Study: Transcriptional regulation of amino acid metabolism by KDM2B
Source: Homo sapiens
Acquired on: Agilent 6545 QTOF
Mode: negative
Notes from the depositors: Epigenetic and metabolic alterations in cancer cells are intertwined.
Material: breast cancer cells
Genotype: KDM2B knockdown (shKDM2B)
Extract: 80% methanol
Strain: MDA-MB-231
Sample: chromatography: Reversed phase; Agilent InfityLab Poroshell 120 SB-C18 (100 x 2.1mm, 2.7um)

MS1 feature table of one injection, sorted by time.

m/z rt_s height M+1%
679.8389 85 6.2e4 -
390.0329 85 5.9e4 -
151.0599 85 5.6e4 -
474.0428 85 4.6e4 -
622.0693 85 4.1e4 -
387.1142 85 3.8e4 -
100.0073 85 3.5e4 -
477.9849 86 3.1e5 -
481.9774 86 2.5e5 -
175.0351 86 2.5e5 -
955.0023 86 2.0e5 -
575.9512 86 2.0e5 -
869.0473 86 1.8e5 -
691.4994 86 1.6e5 -
627.9219 86 1.4e5 -
173.0922 86 1.3e5 -
933.0167 86 1.2e5 -
749.0754 86 1.2e5 -
336.0509 86 1.2e5 -
498.9798 86 1.1e5 -
976.9857 86 1.0e5 -
643.9597 86 9.7e4 -
211.0007 86 8.4e4 -
376.0990 86 8.2e4 -
391.9187 86 7.8e4 -
543.9421 86 7.3e4 -
465.9819 86 6.5e4 -
590.1926 86 6.4e4 -
487.9876 86 6.4e4 -
633.9087 86 5.8e4 -
631.9090 86 5.0e4 -
723.4843 86 3.7e4 -
482.1031 86 3.4e4 -
463.9995 86 3.3e5 14
891.0310 86 2.0e5 -
647.9290 86 2.0e5 -
287.9946 86 2.0e5 -
561.9771 86 1.6e5 14
639.0300 86 1.3e5 -
517.9686 86 9.6e4 -
539.9939 86 8.9e4 -
510.0055 86 6.1e4 -
913.0094 86 5.7e4 -
998.9635 86 5.4e4 -
485.1015 86 4.8e4 -
743.8373 86 3.9e4 -
217.0155 87 3.3e5 -
119.0336 87 2.9e5 -
457.0497 87 2.9e5 -
102.0182 87 2.7e5 -
521.9587 87 2.6e5 -
201.0010 87 2.4e5 -
346.9767 87 1.7e5 -
661.9936 87 1.6e5 -
501.9735 87 1.6e5 -
230.9908 87 1.5e5 -
274.0252 87 1.3e5 -
669.9122 87 1.2e5 -
750.0579 87 1.1e5 -
267.0358 87 9.6e4 -
216.0190 87 9.0e4 -
196.0277 87 8.9e4 -
772.0405 87 7.0e4 -
727.8695 87 6.8e4 -
852.0085 87 6.6e4 -
408.9766 87 6.4e4 -
583.9583 87 6.0e4 -
705.9565 87 5.9e4 -
225.9941 87 5.9e4 -
764.0503 87 5.8e4 -
620.0029 87 4.3e4 -
297.0703 87 4.0e4 -
585.9288 88 3.5e5 -
625.9469 88 3.2e5 -
421.0067 88 2.8e5 -
250.9284 88 2.6e5 -
607.9113 88 2.4e5 -
346.0209 88 2.3e5 -
391.0159 88 2.2e5 -
310.9316 88 2.2e5 -
235.0263 88 1.8e5 -
482.9613 88 1.8e5 -
479.0330 88 1.6e5 -
438.9462 88 1.5e5 -
144.0288 88 1.5e5 -
440.9420 88 1.3e5 -
332.9136 88 1.0e5 -
579.9158 88 1.0e5 -
306.8905 88 9.1e4 -
595.9585 88 8.6e4 -
308.8868 88 7.9e4 -
368.8904 88 7.9e4 -
667.8676 88 7.2e4 -
557.9357 88 7.1e4 -
390.8729 88 7.0e4 -
126.0183 88 6.5e4 -
344.0149 88 6.5e4 -
312.9290 88 5.8e4 -
762.0768 88 5.0e4 -
278.0551 88 4.9e4 -
